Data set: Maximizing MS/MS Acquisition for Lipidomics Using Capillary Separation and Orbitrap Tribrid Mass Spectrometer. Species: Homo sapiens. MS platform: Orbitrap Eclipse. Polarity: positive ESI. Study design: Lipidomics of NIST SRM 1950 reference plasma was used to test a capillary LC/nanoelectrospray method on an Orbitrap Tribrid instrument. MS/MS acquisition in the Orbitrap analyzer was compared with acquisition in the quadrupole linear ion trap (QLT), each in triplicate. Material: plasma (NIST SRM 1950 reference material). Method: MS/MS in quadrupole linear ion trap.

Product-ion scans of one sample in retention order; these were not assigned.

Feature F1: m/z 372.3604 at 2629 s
mz intensity
56.9340 274
71.0040 329
91.0510 409
101.1121 544
111.0011 943
112.0290 319
129.0291 1000
130.1000 361
136.1670 287
147.0201 680
148.0140 607
149.0180 309
162.0700 305
286.0300 779

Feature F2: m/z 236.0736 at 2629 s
mz intensity
55.9631 65
57.0091 383
58.0011 125
59.0070 52
77.0580 120
95.0301 430
102.0880 67
104.1250 120
105.0560 103
135.0380 67
140.9120 558
179.1210 226
180.0381 311
219.0381 1000

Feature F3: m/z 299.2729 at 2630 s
mz intensity
56.9730 1000
69.0350 431
81.0790 520
83.0260 633
94.9961 859
107.0320 418
109.0960 642
135.1420 552
145.1330 417
147.1510 420
159.1550 560
187.1800 483
203.0891 433
281.1610 629

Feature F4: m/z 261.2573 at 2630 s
mz intensity
57.0040 392
69.0640 275
83.0150 203
93.0890 425
95.1030 821
97.0400 270
107.0720 692
109.0850 699
121.0680 632
123.1151 250
135.0680 616
149.1490 1000
163.1350 265
177.1151 219

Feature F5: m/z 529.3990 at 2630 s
mz intensity
85.1030 28
104.0581 721
184.0981 1000
258.0221 42
511.4600 219

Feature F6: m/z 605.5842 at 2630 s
mz intensity
67.0160 353
69.0650 637
71.0021 556
81.0170 757
83.0001 708
85.1160 438
95.1151 1000
109.1060 653
111.0831 514
121.0880 375
135.0901 453
299.1990 461
346.4101 514
570.5820 465

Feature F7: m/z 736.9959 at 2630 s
mz intensity
184.0510 498
399.7060 337
426.8210 393
441.7960 194
468.8160 1000
470.7880 265
483.9670 457
495.7810 293
510.9350 567
538.0110 305
552.9870 712
619.8500 434
658.8190 955
659.1810 685

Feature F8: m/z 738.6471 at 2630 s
mz intensity
95.0481 65
149.1870 31
183.9870 1000
185.1290 281
186.1231 129
273.2050 34
313.2771 71
467.3331 89
495.4260 37
523.5010 29
535.9531 48
599.5860 253
681.4380 53
722.4760 47

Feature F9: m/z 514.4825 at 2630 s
mz intensity
56.9440 221
81.0831 171
99.9370 233
117.0881 162
227.2481 162
284.7380 164
356.8830 1000
384.9500 781
399.0191 233
402.7770 223
426.3011 177
427.1161 172
430.7111 235
497.3051 301

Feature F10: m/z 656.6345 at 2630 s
mz intensity
95.1011 404
313.2300 312
355.0340 411
366.2250 276
383.3180 899
425.7111 270
439.1671 848
472.7540 359
505.8530 689
509.2800 401
514.7420 489
532.9020 1000
556.8240 866
620.6661 322

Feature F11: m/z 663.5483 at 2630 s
mz intensity
383.0251 22
413.8831 28
439.1820 169
455.7850 20
470.8911 32
495.3800 1000
497.8770 78
512.8680 79
539.9150 85
551.3740 749
607.3680 419
621.8920 65

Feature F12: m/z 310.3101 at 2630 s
mz intensity
56.9771 386
58.9250 580
59.9530 142
68.9260 288
83.0870 138
97.1001 308
101.0411 1000
111.0700 168
121.0281 98
123.0500 126
163.1370 93
233.0941 107
250.2910 106
265.3180 268

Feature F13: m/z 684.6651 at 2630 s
mz intensity
97.0520 429
165.1010 322
299.1240 288
369.4220 355
411.2710 905
478.5420 272
518.7601 279
519.2280 418
534.3490 449
552.9240 648
569.5641 444
583.4841 328
667.0020 311
684.6570 1000

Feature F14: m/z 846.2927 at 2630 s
mz intensity
81.1111 236
149.0821 501
184.0850 476
221.1350 409
225.0180 850
239.0950 1000
286.3380 471
295.2090 527
299.0440 675
547.5410 356
549.4601 614
573.4651 219
575.5600 542
601.6330 364

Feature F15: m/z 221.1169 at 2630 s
mz intensity
56.9690 85
72.9050 1000
74.0530 654
87.0750 103
88.1030 98
91.0540 925
92.0841 702
95.0590 78
137.0671 94
137.9970 114
162.0070 108
165.0900 85
180.1570 168
194.2461 78

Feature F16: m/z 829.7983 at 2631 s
mz intensity
71.1011 32
81.1061 24
83.1180 32
85.0620 27
109.1180 30
121.1380 23
135.1380 24
184.0811 298
225.1880 54
272.2790 42
523.5250 366
569.5731 26
570.5770 1000

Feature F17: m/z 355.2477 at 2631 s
mz intensity
56.9650 367
73.0121 697
91.0171 593
95.1270 82
97.0701 78
147.0121 74
151.0250 84
165.0350 118
221.0960 88
249.1770 348
267.1501 331
269.0640 176
277.1010 118
285.0421 1000

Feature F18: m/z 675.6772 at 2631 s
mz intensity
147.0160 138
305.1950 395
306.2920 200
354.7661 234
369.4290 1000
382.6830 522
397.8510 175
424.8400 528
439.7950 199
466.8610 487
481.9940 202
508.9150 502
523.9350 364
550.9540 550

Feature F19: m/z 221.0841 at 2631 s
mz intensity
56.9900 81
73.0900 194
75.0861 65
91.0051 170
93.0400 98
95.0060 38
107.0150 33
121.1610 50
135.1530 34
139.0210 40
148.9890 1000
177.1890 65
205.1920 35
209.0930 65

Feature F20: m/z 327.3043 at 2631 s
mz intensity
56.9981 223
95.0660 135
99.0841 1000
109.0530 94
120.9750 90
145.0531 100
152.8900 226
175.0210 180
187.1201 116
215.0401 110
229.1640 107
232.9870 310
250.9340 93
309.1770 95

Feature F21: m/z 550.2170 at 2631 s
mz intensity
221.0100 59
222.0960 61
222.9901 43
239.0930 74
240.1290 87
241.1520 53
242.0290 48
356.7140 297
384.7910 1000
398.8500 43
425.7531 36
426.7870 607
468.8340 390
510.8950 172

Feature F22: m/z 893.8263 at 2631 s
mz intensity
97.0360 161
146.9490 175
339.1730 267
340.0870 262
592.6331 430
593.4760 1000
594.5240 848
604.3491 175
604.8151 187
605.6090 402
606.5880 475
749.5410 297
808.5450 179
893.8330 293

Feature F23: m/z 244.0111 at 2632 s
mz intensity
55.0600 688
57.0060 377
81.0090 306
95.0750 586
98.9910 706
105.0210 427
119.0300 1000
133.1270 643
135.0181 384
144.9260 550
147.0250 368
161.0201 806
162.9630 923
189.0920 331

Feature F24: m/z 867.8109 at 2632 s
mz intensity
81.0410 269
95.0870 394
109.1460 335
566.5410 721
567.6780 1000
568.5130 969
578.4821 319
579.1171 353
579.6500 817
580.6220 525
592.5521 281
593.6010 603
594.5400 738
782.7630 452

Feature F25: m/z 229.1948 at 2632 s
mz intensity
54.9610 133
69.0061 243
88.0160 112
95.0990 128
100.1151 1000
105.0291 89
115.1240 102
133.0140 122
135.0450 98
147.1290 151
150.9650 84
159.0810 104
173.1470 115
187.1010 83

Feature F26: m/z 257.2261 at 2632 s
mz intensity
56.9711 698
57.9681 605
81.0540 552
95.1000 416
109.1440 374
110.0471 309
118.9610 298
120.9620 489
147.0610 692
148.0600 1000
161.9940 541
175.9631 456
212.1831 271
230.0841 288

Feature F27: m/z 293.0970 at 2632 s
mz intensity
57.0160 91
58.9830 91
68.9770 55
71.0520 79
123.0630 1000
135.0650 57
148.9050 246
173.1840 53
191.1771 52
192.9911 75
197.0381 126
233.2551 52
237.2221 58
275.0550 75

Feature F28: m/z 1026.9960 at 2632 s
mz intensity
81.0230 133
109.1040 194
135.0611 94
147.0650 256
161.1600 311
189.2041 113
203.1581 96
215.2391 91
217.1440 72
219.1900 93
243.2991 109
257.2310 79
287.1990 85
369.3460 1000

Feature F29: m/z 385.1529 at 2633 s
mz intensity
91.0430 222
149.0061 221
167.0410 321
221.0830 217
223.0851 401
224.9740 540
226.0760 229
227.0031 1000
229.0590 203
239.1151 236
241.0260 359
297.1110 229
301.0690 374
358.8370 396

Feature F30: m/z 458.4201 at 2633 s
mz intensity
100.0240 96
109.0351 322
127.0441 1000
138.9570 122
181.0760 660
185.2030 235
199.0050 321
202.0160 137
202.9860 273
209.2380 113
308.2880 775
370.1250 119
440.4250 149
441.3530 108

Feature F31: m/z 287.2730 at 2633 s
mz intensity
56.9610 579
81.1130 516
83.0351 569
93.0580 381
95.0561 1000
109.1320 454
123.1271 372
133.1120 414
134.0310 461
135.1340 545
136.0641 602
146.9850 365
148.1160 429
176.1690 372

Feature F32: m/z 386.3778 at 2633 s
mz intensity
73.0350 213
90.9960 306
149.0260 182
221.0860 275
222.2280 175
225.0210 862
225.9451 812
228.0320 227
239.0401 213
240.0560 478
299.9690 152
356.7420 151
358.8200 1000
369.3740 230

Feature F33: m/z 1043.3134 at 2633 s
mz intensity
384.9181 401
398.9300 145
400.8120 151
426.0990 120
426.7141 167
441.9481 146
468.9081 365
483.7730 188
510.7660 262
511.1281 243
525.8800 327
526.2160 161
553.0110 1000
585.0310 170

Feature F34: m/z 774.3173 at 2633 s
mz intensity
184.0600 496
315.2810 429
316.3021 625
355.0640 267
384.6801 603
426.7280 452
441.8181 323
468.8630 536
510.8880 1000
514.7401 641
542.8560 487
593.4990 375
606.0230 379
715.9950 420

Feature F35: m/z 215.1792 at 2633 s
mz intensity
54.9621 409
80.9930 477
83.0330 421
95.0691 516
100.0380 887
105.0780 461
107.0970 464
119.0070 438
121.0760 865
133.0400 607
145.0710 569
159.0981 1000
173.1600 590
180.0740 563

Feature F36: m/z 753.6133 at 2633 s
mz intensity
184.0630 1000
185.0370 279
186.1310 123
570.5460 107

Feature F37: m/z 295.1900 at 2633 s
mz intensity
57.0541 118
73.0240 203
91.0721 217
95.0540 23
137.1450 21
148.9841 23
221.0430 49
225.0300 1000
226.9500 165
249.0961 37
277.2391 27

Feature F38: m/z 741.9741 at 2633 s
mz intensity
382.7930 159
410.8900 312
452.7670 581
467.3840 206
467.9290 352
494.7250 322
495.0891 313
509.6850 435
510.0630 309
523.8871 276
537.0021 1000
618.7321 424
619.0580 458
699.9600 192

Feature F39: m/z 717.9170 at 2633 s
mz intensity
358.8740 332
386.8091 711
427.8110 232
428.8430 739
442.8220 266
470.8880 705
495.7610 243
512.9691 1000
516.8500 310
544.8520 517
565.9750 240
580.8770 607
593.9081 253
607.9540 542

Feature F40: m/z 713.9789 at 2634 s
mz intensity
354.9840 217
382.7270 949
397.7360 274
424.7880 839
439.8271 391
466.8871 762
481.7950 439
508.9380 1000
512.8620 508
540.8590 240
541.2220 209
576.9200 658
590.0651 221
604.0220 555

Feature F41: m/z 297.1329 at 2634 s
mz intensity
54.9670 224
56.9830 195
68.9970 186
71.0520 112
73.0660 126
81.1160 207
91.0540 369
93.0060 120
97.1310 146
224.9970 327
225.9140 146
226.9750 1000
281.0790 153
282.9560 193

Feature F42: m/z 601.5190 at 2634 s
mz intensity
67.0260 520
68.9790 315
81.0350 865
83.0161 454
95.0360 1000
97.0731 397
109.0740 617
121.0611 419
123.1380 423
135.1040 311
149.1030 318
163.1250 269
263.2640 399
265.3180 258

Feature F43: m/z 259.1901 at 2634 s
mz intensity
57.0100 276
95.0880 510
105.0191 445
107.0991 360
109.1250 290
119.1490 603
123.0620 296
133.1210 639
135.0490 301
147.0600 1000
161.0970 498
175.0721 272
203.1580 281
217.1830 266

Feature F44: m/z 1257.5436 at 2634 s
mz intensity
354.8790 245
425.8841 420
467.7650 637
468.6620 263
494.8570 489
523.9910 223
536.7180 476
537.0441 751
548.1850 277
613.7390 336
618.6420 1000
619.0500 406
632.0811 415
674.0390 277

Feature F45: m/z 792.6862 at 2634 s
mz intensity
86.0670 49
88.0980 51
142.1030 398
184.0650 1000
264.2300 49
314.2260 41
315.1860 107
378.3900 37
396.3921 136
493.3410 48
521.6180 56
651.5570 53
774.8730 282
775.3580 70

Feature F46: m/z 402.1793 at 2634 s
mz intensity
99.0100 1000
100.0920 208
148.9401 155
167.0800 173
171.0431 198
221.0290 245
222.1310 377
225.0240 460
226.0390 508
239.0650 262
240.0440 362
295.0891 145
296.1960 456
300.0980 205

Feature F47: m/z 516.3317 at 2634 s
mz intensity
74.0990 22
80.9500 34
85.1001 79
89.1010 23
102.1021 1000
119.0230 299
121.1240 22
135.1010 37
295.3121 21
327.2740 117
355.1341 64
415.3260 91
430.4790 41

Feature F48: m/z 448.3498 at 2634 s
mz intensity
56.9130 193
71.0181 358
73.0860 178
74.0160 141
85.0790 281
91.0490 125
99.0720 187
148.9901 1000
149.9680 430
167.0661 165
199.0190 110
344.0930 193
360.0161 142
361.9550 506

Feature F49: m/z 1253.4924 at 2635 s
mz intensity
427.9400 159
454.9290 206
492.8741 102
496.9000 292
510.9790 111
511.7971 313
523.0911 113
538.8000 259
539.1451 108
578.8801 117
598.7300 115
618.9141 111
619.8760 388
620.8860 1000

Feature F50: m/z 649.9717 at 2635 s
mz intensity
357.6971 289
381.9150 449
413.6640 285
423.6711 408
438.6891 449
440.8760 262
441.8320 339
465.8710 892
507.8930 840
523.0340 961
539.7991 278
549.9780 1000
550.4321 261
582.0211 734

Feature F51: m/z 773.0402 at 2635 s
mz intensity
166.9400 669
183.9970 570
221.0901 557
224.9680 892
226.0530 431
239.0220 1000
295.0540 566
298.9920 354
300.3100 361
370.1871 592
423.6951 422
507.9671 643
539.8130 416
575.9371 566

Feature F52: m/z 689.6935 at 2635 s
mz intensity
102.0790 64
161.0930 54
184.0590 1000
321.1251 79
356.9060 63
368.9850 58
369.3621 159
370.2740 113
468.6851 91
506.1211 59
510.9441 63
524.0690 64
525.8700 56
629.8521 50

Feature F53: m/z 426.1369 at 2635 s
mz intensity
56.9260 38
71.0930 43
87.9020 37
101.0700 153
228.9680 506
271.0800 391
289.1920 56
348.9410 75
354.3560 47
354.8080 53
355.7410 1000
357.7031 39
370.0311 58
397.8360 53

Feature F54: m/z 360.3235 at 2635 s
mz intensity
54.8970 105
56.9560 114
71.0611 133
72.9941 81
81.0760 67
85.0640 95
95.0451 83
97.0680 49
99.0170 1000
99.9420 390
109.0300 48
177.0410 64
270.2151 112
341.1430 102

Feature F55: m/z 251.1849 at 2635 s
mz intensity
57.0210 704
58.9970 1000
59.9880 284
101.0210 294
148.8820 166
150.0510 341
164.1041 156
195.9930 419
206.0030 243
217.0471 181
224.1110 559
233.9480 304
234.2670 393
235.1570 723

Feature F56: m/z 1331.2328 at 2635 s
mz intensity
94.9470 53
305.1580 135
595.9260 65
637.1270 51
673.5820 823
674.6220 60
680.2310 59
680.6520 1000
681.2250 51
681.7001 66
682.9290 70
715.7430 61
863.9821 73
1062.2600 53

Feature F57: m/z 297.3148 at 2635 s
mz intensity
54.9730 199
57.0311 385
69.0250 204
70.9601 116
73.0490 190
81.0310 194
83.0390 158
91.0920 248
97.0250 212
225.0470 408
226.0190 171
227.0871 1000
281.1590 134
282.8980 165

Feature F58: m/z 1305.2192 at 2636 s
mz intensity
93.0351 122
184.0230 96
309.0860 59
312.0380 356
358.8610 69
428.1591 126
468.2160 63
587.2670 90
599.0391 136
646.4290 87
647.4980 138
680.7340 1000
834.7870 117
917.0560 117

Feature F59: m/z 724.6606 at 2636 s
mz intensity
74.0260 1000
86.0600 84
101.9960 114
123.1120 64
146.9011 60
184.1200 102
216.2570 93
285.2900 51
467.4130 48
480.4000 57
502.7090 71
542.5670 753
666.5330 594
666.9310 50

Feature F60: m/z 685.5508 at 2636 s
mz intensity
73.1050 34
225.2081 44
239.0141 45
355.0451 54
355.9460 50
358.9951 113
359.6920 42
360.0020 51
369.4410 36
429.2630 57
429.9960 96
570.5850 1000
649.5081 35
680.8771 51

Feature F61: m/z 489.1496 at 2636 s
mz intensity
73.0890 253
74.0601 387
104.9641 1000
119.0660 155
123.0290 716
184.9041 149
254.9670 172
377.1760 303
393.1031 152
400.9281 371
411.0950 925
418.8181 677
419.1370 285
471.2480 179

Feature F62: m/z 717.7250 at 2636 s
mz intensity
184.0980 915
386.8181 646
401.8470 396
429.0890 337
443.7941 404
471.0830 344
485.7520 411
510.8611 241
512.9711 1000
516.7850 389
544.8210 452
565.9470 356
580.8800 569
607.9290 556

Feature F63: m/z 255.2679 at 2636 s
mz intensity
54.9041 621
56.9740 1000
68.9680 553
71.0321 313
83.0220 637
94.9930 359
97.0701 593
107.0781 295
109.1230 314
114.0331 373
121.0010 286
123.0531 280
195.1990 378
199.0810 733

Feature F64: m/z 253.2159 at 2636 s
mz intensity
57.0270 769
68.9651 413
71.0330 221
80.9751 300
95.0340 385
97.0350 314
98.9410 741
109.0540 382
123.0790 460
133.1160 275
141.0400 492
151.0460 214
179.0380 292
197.2100 1000

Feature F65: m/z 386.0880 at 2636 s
mz intensity
73.0381 105
74.0550 187
149.0981 103
150.0610 68
166.8820 75
221.0300 99
222.0230 119
225.0740 366
226.0511 398
239.0450 116
240.0871 195
296.1680 72
299.9181 155
357.7030 1000

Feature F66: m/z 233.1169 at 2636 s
mz intensity
56.9810 1000
58.9980 408
81.0660 349
93.1291 371
95.0680 520
105.1180 361
107.0830 495
109.0820 320
121.1470 591
135.0880 335
149.1751 411
177.0930 572
178.1211 320
191.1151 331

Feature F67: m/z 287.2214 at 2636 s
mz intensity
56.9950 453
69.0641 795
80.9140 538
95.1340 859
98.9650 674
107.1420 565
109.1011 598
111.1060 505
121.1101 425
133.0990 446
135.1440 1000
147.0580 830
161.0730 859
175.0840 887

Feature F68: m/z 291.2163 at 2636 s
mz intensity
57.0080 428
68.9711 110
94.9761 194
97.0570 100
105.1200 156
109.0660 187
120.9850 1000
123.0880 228
147.0480 114
151.0510 102
197.0250 437
212.8781 120
231.0490 153
273.2370 147

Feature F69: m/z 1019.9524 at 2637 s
mz intensity
83.0940 88
95.0220 140
109.0750 161
111.0960 80
123.0790 130
147.0251 201
161.0560 174
189.1261 71
203.0471 89
243.1721 68
355.3800 81
363.1290 89
369.3701 1000
737.7090 131

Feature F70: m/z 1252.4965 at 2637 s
mz intensity
135.1230 244
215.2481 334
369.4241 297
427.8720 258
469.7381 333
496.1371 232
497.9411 249
510.8871 478
511.8390 340
537.8820 671
540.0440 255
619.7531 1000
620.7780 254
639.9840 270

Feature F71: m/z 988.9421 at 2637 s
mz intensity
83.0590 234
85.0731 165
103.1131 224
127.1430 178
135.0610 296
203.1011 200
243.2860 293
247.1210 153
321.2920 513
338.3490 1000
369.3531 367
555.0420 154
623.7850 154
802.6050 163

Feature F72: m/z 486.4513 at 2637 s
mz intensity
58.9861 188
59.9640 1000
102.1180 468
119.0170 79
132.1471 82
331.2301 70
335.3280 69
356.8850 77
357.3800 195
357.6800 115
358.7210 112
359.0330 134
430.5290 89
431.7350 132

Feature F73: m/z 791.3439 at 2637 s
mz intensity
86.0501 68
88.1071 106
120.9670 76
138.0741 38
142.0860 499
184.0260 1000
314.3061 385
315.3550 580
521.3730 53
521.7950 35
733.6411 76
774.1960 52
774.6940 61
775.3870 164

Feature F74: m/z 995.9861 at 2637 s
mz intensity
81.0680 329
135.0590 780
137.0760 539
321.0231 384
345.2361 784
369.2350 1000
462.2230 379
530.8530 534
584.2300 340
586.1111 400
671.8851 408
743.4500 404
754.8490 406
811.2891 413

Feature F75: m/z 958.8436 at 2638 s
mz intensity
79.0921 768
83.0380 588
313.1660 678
563.9100 764
593.7630 603
597.3350 1000
606.6641 710
663.4521 893
666.6530 679
678.7020 719
763.4800 567
775.3680 564
888.8290 757
901.7920 792

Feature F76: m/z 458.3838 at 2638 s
mz intensity
71.0200 106
109.1251 185
127.0590 1000
153.1270 124
181.1870 306
185.1610 145
199.0621 121
203.1530 661
308.3500 787
315.2870 130
356.1891 129
398.2581 99
402.1790 102
440.4601 114

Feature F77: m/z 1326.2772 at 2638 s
mz intensity
147.0650 234
161.0331 99
167.1581 75
175.1240 308
179.1330 91
229.1210 96
243.2280 90
259.1160 79
292.1041 89
367.6790 80
369.2120 1000
370.1741 249
674.5680 333
773.6780 84

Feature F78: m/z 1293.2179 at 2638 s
mz intensity
123.0431 83
135.0680 92
160.9450 108
174.9690 88
178.8680 72
225.9820 82
369.0470 173
369.4081 1000
421.9430 82
691.1250 102
796.1860 85
805.3030 72
830.1890 91
948.7070 77

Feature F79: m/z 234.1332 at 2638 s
mz intensity
57.0741 152
71.0140 119
83.0410 128
89.0700 119
98.9980 85
101.0810 127
111.0031 654
122.0151 99
129.0181 74
146.9960 68
155.0681 847
173.0410 943
206.2351 74
217.0210 1000

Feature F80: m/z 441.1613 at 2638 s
mz intensity
83.0350 41
99.0051 1000
102.0241 54
109.1100 41
123.0980 45
153.0500 40
159.0070 94
181.0720 47
351.9970 137
352.3500 203
356.6591 310
370.8230 52
381.3350 122
398.8730 104

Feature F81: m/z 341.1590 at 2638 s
mz intensity
54.8990 145
56.9830 136
71.0581 128
72.9311 935
80.9750 72
83.0320 64
91.0340 917
95.0980 84
97.0550 67
99.0220 1000
109.1130 64
123.0940 77
285.2750 48
324.9800 348

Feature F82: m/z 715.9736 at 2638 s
mz intensity
356.7190 425
384.7930 826
399.7450 185
426.9490 431
441.8070 472
468.7551 550
484.0010 292
510.9651 1000
514.7810 518
542.8870 427
563.9930 266
578.8980 787
592.0510 209
606.0051 581

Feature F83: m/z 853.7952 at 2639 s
mz intensity
83.0771 138
86.0241 118
95.0750 118
184.0250 324
551.5120 131
552.2640 161
552.6450 151
553.6840 353
554.4031 316
554.8041 97
575.4880 169
578.5801 277
579.5740 1000
580.5801 858

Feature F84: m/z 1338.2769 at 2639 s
mz intensity
135.0161 151
312.1051 378
355.7920 106
370.1970 107
439.3620 136
554.0790 113
642.8780 142
680.7761 1000
681.2020 468
682.6960 179
747.6251 130
955.5530 191
1009.4170 130
1107.7170 145

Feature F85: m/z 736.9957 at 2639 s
mz intensity
183.9551 348
383.7430 389
440.0061 304
468.0500 329
509.6520 342
510.0230 440
525.7700 332
536.9731 427
551.7850 556
615.5480 312
615.9590 423
618.7740 333
657.8660 1000
658.2230 526

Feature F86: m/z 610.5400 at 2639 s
mz intensity
72.9830 106
91.0550 123
220.8831 63
239.1760 160
284.9920 222
298.9930 281
313.1340 78
337.3231 113
355.0070 1000
418.9970 102
427.1380 58
542.9280 117
557.5970 65
575.4880 184

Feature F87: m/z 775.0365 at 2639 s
mz intensity
314.3290 533
315.2860 1000
383.8550 131
425.7360 91
440.8140 108
467.8040 172
509.9740 336
513.9410 117
541.8301 139
552.0660 115
577.8630 90
604.9901 129
714.9450 130
715.3370 70

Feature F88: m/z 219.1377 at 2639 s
mz intensity
44.9501 191
54.8970 162
82.9960 165
84.0031 158
100.0500 1000
101.0750 119
101.9890 87
110.9981 288
112.0150 327
128.9470 85
155.1420 123
156.0180 376
172.9960 94
174.0390 353

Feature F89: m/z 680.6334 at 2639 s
mz intensity
88.0370 352
311.6741 517
312.3770 538
313.3710 1000
314.2380 317
383.4451 382
516.9420 476
550.8700 259
609.3970 473
628.8030 435
629.5220 323
634.5050 675
664.3491 259
664.7241 567

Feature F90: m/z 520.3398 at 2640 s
mz intensity
74.0560 45
86.0831 52
88.0481 60
102.0851 433
158.9670 41
167.0370 57
184.0500 1000
282.0900 61
299.0490 99
300.0130 66
382.1461 45
383.3061 85
487.9830 46
502.3850 76

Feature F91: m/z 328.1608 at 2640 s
mz intensity
56.9611 69
69.0681 38
72.9120 52
84.8730 40
91.1040 72
95.0601 62
99.0031 209
111.0490 47
221.1080 836
225.0430 385
226.9590 65
234.1451 49
239.0500 1000
285.8831 39
